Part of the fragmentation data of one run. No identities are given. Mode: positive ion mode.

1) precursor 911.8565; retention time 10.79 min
pic 894.7986 / 91; pic 655.5613 / 5; pic 654.5511 / 12; pic 653.5399 / 8; pic 652.5361 / 28; pic 651.5372 / 11; pic 638.5574 / 4; pic 628.5384 / 31; pic 627.5336 / 20; pic 626.5213 / 6; pic 612.5417 / 47; pic 611.5395 / 24; pic 590.5549 / 13; pic 589.5588 / 7; pic 564.5414 / 100; pic 563.5377 / 61; pic 562.5302 / 5; pic 537.5160 / 5; pic 313.2536 / 4

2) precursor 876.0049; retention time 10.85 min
pic 872.9794 / 9; pic 858.7587 / 52; pic 840.7794 / 19; pic 617.5373 / 20; pic 604.5361 / 12; pic 604.5135 / 16; pic 603.5363 / 6; pic 603.5136 / 48; pic 602.5244 / 100; pic 602.5029 / 15; pic 601.5233 / 12; pic 601.5084 / 51; pic 591.5187 / 8; pic 590.5535 / 16; pic 588.5497 / 27; pic 587.5684 / 35; pic 579.5482 / 8; pic 578.5684 / 40; pic 578.5038 / 81; pic 577.5363 / 51; pic 577.5107 / 74; pic 576.5550 / 25; pic 576.5279 / 71; pic 576.5023 / 72; pic 575.5328 / 33; pic 575.5189 / 15; pic 575.5011 / 15; pic 575.4861 / 23

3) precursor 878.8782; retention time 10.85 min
pic 876.0082 / 5; pic 861.7869 / 7; pic 607.5576 / 4; pic 605.5449 / 87; pic 579.5290 / 96; pic 577.5143 / 100; pic 575.6777 / 2; pic 551.5002 / 4; pic 267.2664 / 2; pic 265.2515 / 4; pic 239.2356 / 3

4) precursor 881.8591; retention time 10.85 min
pic 878.9980 / 4; pic 864.7915 / 4; pic 608.5593 / 63; pic 607.5543 / 72; pic 606.5488 / 34; pic 605.5457 / 9; pic 582.5407 / 58; pic 581.5390 / 79; pic 580.5290 / 100; pic 579.5239 / 90; pic 578.5193 / 45; pic 577.5154 / 11; pic 552.5050 / 6; pic 551.4984 / 3

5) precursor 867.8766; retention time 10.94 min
pic 865.0491 / 3; pic 582.1158 / 4; pic 580.5349 / 100; pic 579.5311 / 66; pic 578.6895 / 3; pic 566.5198 / 2; pic 253.2518 / 3

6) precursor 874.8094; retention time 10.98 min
pic 857.8009 / 3; pic 857.7488 / 11; pic 617.5469 / 16; pic 615.5286 / 2; pic 604.5139 / 4; pic 603.5347 / 100; pic 601.6180 / 3; pic 601.5193 / 39; pic 591.5316 / 19; pic 589.5893 / 5; pic 589.5533 / 15; pic 589.4995 / 3; pic 577.5275 / 45; pic 575.5503 / 3; pic 575.5040 / 45; pic 573.5368 / 4; pic 563.5406 / 19; pic 473.4139 / 3; pic 254.2809 / 3

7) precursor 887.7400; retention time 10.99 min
pic 887.7272 / 8; pic 870.7958 / 4; pic 630.5498 / 18; pic 629.5480 / 6; pic 604.5363 / 27; pic 603.5336 / 12; pic 602.5208 / 100; pic 601.5181 / 46; pic 268.2988 / 3

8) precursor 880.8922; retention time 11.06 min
pic 607.5641 / 59; pic 593.5497 / 3; pic 579.5324 / 100; pic 551.5015 / 7

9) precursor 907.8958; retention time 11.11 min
pic 634.5840 / 14; pic 633.5786 / 4; pic 608.5693 / 52; pic 607.5656 / 26; pic 606.5526 / 100; pic 605.5494 / 49; pic 580.5371 / 3; pic 578.5182 / 12; pic 577.5194 / 6

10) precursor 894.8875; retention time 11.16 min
pic 621.5787 / 7; pic 607.5641 / 100; pic 593.5485 / 15; pic 579.5330 / 56

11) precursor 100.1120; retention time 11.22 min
pic 100.1137 / 100; pic 83.0875 / 83; pic 58.0671 / 8; pic 55.0580 / 91; pic 53.0457 / 3

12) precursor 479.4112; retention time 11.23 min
pic 89.1156 / 23; pic 88.1127 / 100

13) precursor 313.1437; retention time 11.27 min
pic 313.1419 / 28; pic 269.0318 / 12; pic 252.9854 / 3; pic 239.0913 / 2; pic 239.0760 / 2; pic 205.0847 / 29; pic 149.0241 / 100; pic 121.0250 / 4; pic 105.0287 / 7; pic 91.0562 / 86; pic 65.0492 / 3

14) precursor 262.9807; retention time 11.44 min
pic 262.9828 / 100; pic 244.9739 / 3; pic 203.1139 / 4; pic 203.0724 / 4; pic 203.0298 / 5; pic 180.9786 / 6; pic 162.0103 / 8; pic 143.0551 / 15; pic 143.0314 / 4; pic 143.0130 / 3; pic 142.9866 / 3; pic 142.9739 / 4; pic 132.1362 / 6; pic 125.0448 / 5; pic 121.0075 / 2; pic 105.0270 / 2; pic 104.9937 / 45; pic 101.9505 / 20; pic 101.0233 / 2; pic 101.0082 / 7; pic 98.9751 / 2; pic 82.9996 / 7

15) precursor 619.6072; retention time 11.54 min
pic 619.6017 / 100; pic 617.6129 / 1; pic 559.9424 / 1; pic 537.4017 / 2; pic 537.3710 / 1; pic 525.8755 / 1; pic 353.2094 / 1; pic 85.1028 / 1; pic 71.0874 / 1; pic 57.0743 / 1

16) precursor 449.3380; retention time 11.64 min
pic 449.3379 / 100; pic 432.3537 / 3; pic 389.2549 / 2; pic 389.1337 / 1; pic 388.9472 / 1; pic 226.9016 / 1; pic 220.0738 / 1; pic 59.0628 / 61

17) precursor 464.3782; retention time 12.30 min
pic 464.3736 / 100; pic 447.3405 / 3; pic 447.1178 / 29; pic 431.0933 / 29; pic 429.0896 / 9; pic 343.0201 / 23; pic 342.0284 / 2; pic 342.0116 / 3; pic 341.0141 / 8; pic 223.0665 / 2; pic 207.0329 / 5; pic 149.0211 / 4; pic 147.0673 / 3; pic 88.1140 / 12; pic 74.0985 / 62; pic 73.0478 / 2

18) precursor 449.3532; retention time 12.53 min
pic 431.3297 / 4; pic 414.2913 / 4; pic 366.1745 / 4; pic 328.9826 / 3; pic 199.0938 / 3; pic 149.0321 / 3; pic 102.1296 / 3; pic 59.0632 / 100

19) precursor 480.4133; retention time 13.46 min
pic 463.3818 / 3; pic 445.3638 / 2; pic 414.2680 / 3; pic 90.1199 / 4; pic 89.1165 / 38; pic 88.1131 / 100

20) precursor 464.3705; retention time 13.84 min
pic 464.3746 / 100; pic 447.3622 / 7; pic 447.1210 / 39; pic 431.0900 / 26; pic 429.0917 / 10; pic 343.0170 / 28; pic 342.0168 / 2; pic 341.0132 / 10; pic 326.9907 / 3; pic 223.0650 / 4; pic 207.0253 / 3; pic 149.0236 / 4; pic 147.0633 / 3; pic 102.1284 / 3; pic 88.1131 / 8; pic 74.0980 / 68; pic 73.0490 / 1

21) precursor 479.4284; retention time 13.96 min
pic 89.1162 / 24; pic 88.1132 / 100

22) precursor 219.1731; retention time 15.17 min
pic 219.1742 / 11; pic 203.1413 / 3; pic 159.0329 / 33; pic 158.9964 / 13; pic 98.9762 / 100; pic 71.9533 / 2; pic 54.9884 / 6

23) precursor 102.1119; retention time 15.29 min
pic 74.0975 / 13; pic 72.0826 / 3; pic 60.0837 / 48; pic 60.0472 / 100; pic 58.0678 / 19

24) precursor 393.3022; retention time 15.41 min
pic 376.2546 / 3; pic 333.1433 / 2; pic 333.0023 / 2; pic 281.1642 / 9; pic 280.1628 / 5; pic 272.9402 / 6; pic 263.1527 / 2; pic 169.0389 / 8; pic 168.0365 / 10; pic 167.0327 / 9; pic 151.0285 / 56; pic 150.0264 / 89; pic 149.0235 / 100; pic 121.0281 / 3; pic 113.1328 / 3; pic 71.0869 / 5; pic 57.0731 / 3

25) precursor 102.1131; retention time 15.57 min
pic 74.0975 / 15; pic 72.0824 / 3; pic 60.0837 / 50; pic 60.0472 / 100; pic 58.0678 / 20

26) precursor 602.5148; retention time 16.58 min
pic 602.5165 / 100; pic 537.2540 / 3; pic 525.2263 / 3; pic 212.1184 / 13; pic 88.1134 / 49

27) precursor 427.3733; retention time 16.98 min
pic 427.3751 / 78; pic 410.2823 / 47; pic 344.9813 / 28; pic 323.0233 / 16; pic 315.2562 / 14; pic 297.2446 / 9; pic 262.9807 / 19; pic 185.1166 / 100; pic 139.1084 / 11; pic 121.1038 / 17; pic 102.1270 / 3; pic 88.1145 / 8

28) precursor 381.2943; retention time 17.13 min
pic 381.2964 / 100; pic 321.0721 / 1; pic 321.0139 / 2; pic 320.9841 / 3; pic 320.9514 / 4; pic 320.9212 / 2; pic 299.0031 / 1; pic 298.9493 / 4; pic 280.0912 / 3; pic 279.0942 / 1; pic 261.0241 / 4; pic 260.9571 / 32; pic 259.9426 / 1; pic 254.1429 / 1; pic 240.9888 / 1; pic 216.9869 / 1; pic 200.9715 / 4; pic 198.9004 / 1; pic 127.0883 / 3; pic 103.1308 / 3; pic 102.1297 / 5; pic 98.9757 / 1; pic 88.1131 / 3

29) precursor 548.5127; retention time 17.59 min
pic 531.4763 / 11; pic 489.2503 / 9; pic 475.4128 / 100; pic 419.3515 / 93; pic 401.2202 / 4; pic 317.1132 / 4; pic 313.2370 / 6; pic 219.1720 / 4; pic 205.1236 / 4; pic 167.0698 / 20; pic 163.1108 / 6; pic 149.0594 / 42; pic 121.0662 / 3; pic 107.0499 / 19; pic 102.1279 / 3

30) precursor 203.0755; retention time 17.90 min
pic 203.0759 / 13; pic 162.0049 / 3; pic 161.0849 / 7; pic 143.0555 / 79; pic 143.0190 / 20; pic 128.9531 / 4; pic 125.0493 / 3; pic 111.0097 / 6; pic 102.0932 / 9; pic 101.9955 / 3; pic 101.9703 / 3; pic 101.9533 / 9; pic 101.0081 / 78; pic 82.9987 / 100; pic 60.0480 / 5

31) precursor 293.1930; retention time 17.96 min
pic 276.1200 / 23; pic 275.1920 / 23; pic 257.1552 / 22; pic 256.9583 / 71; pic 251.1507 / 76; pic 251.1118 / 22; pic 248.1325 / 38; pic 237.1120 / 100; pic 233.1453 / 37; pic 233.0755 / 68; pic 233.0440 / 26; pic 233.0356 / 57; pic 232.9359 / 42; pic 232.8775 / 21; pic 210.1549 / 40; pic 210.1268 / 79; pic 209.1115 / 64; pic 192.1096 / 24; pic 190.8832 / 35; pic 173.0453 / 27; pic 167.0789 / 26; pic 149.0251 / 38; pic 127.0884 / 65; pic 114.9167 / 22; pic 102.1283 / 66; pic 98.9920 / 24; pic 98.9777 / 58; pic 88.1109 / 22

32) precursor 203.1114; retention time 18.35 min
pic 203.1120 / 27; pic 185.0882 / 5; pic 170.1106 / 2; pic 161.9655 / 8; pic 161.0644 / 6; pic 143.0553 / 79; pic 143.0205 / 18; pic 142.9717 / 4; pic 119.0874 / 2; pic 111.0060 / 6; pic 102.9523 / 2; pic 102.0933 / 8; pic 101.9507 / 13; pic 101.0092 / 69; pic 82.9994 / 100; pic 71.9547 / 2; pic 60.0446 / 3

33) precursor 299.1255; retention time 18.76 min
pic 299.1240 / 59; pic 280.9302 / 6; pic 257.9589 / 5; pic 254.9419 / 3; pic 243.0631 / 36; pic 240.9923 / 2; pic 238.9780 / 4; pic 216.9520 / 4; pic 210.8710 / 5; pic 196.9192 / 7; pic 194.9343 / 2; pic 187.0003 / 100; pic 180.9756 / 5; pic 153.0121 / 9; pic 136.9257 / 2; pic 130.9390 / 76; pic 112.9227 / 5; pic 98.9775 / 2; pic 96.9519 / 16; pic 88.1101 / 2; pic 57.0716 / 5

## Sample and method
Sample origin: Homo sapiens
Material: plasma
Study: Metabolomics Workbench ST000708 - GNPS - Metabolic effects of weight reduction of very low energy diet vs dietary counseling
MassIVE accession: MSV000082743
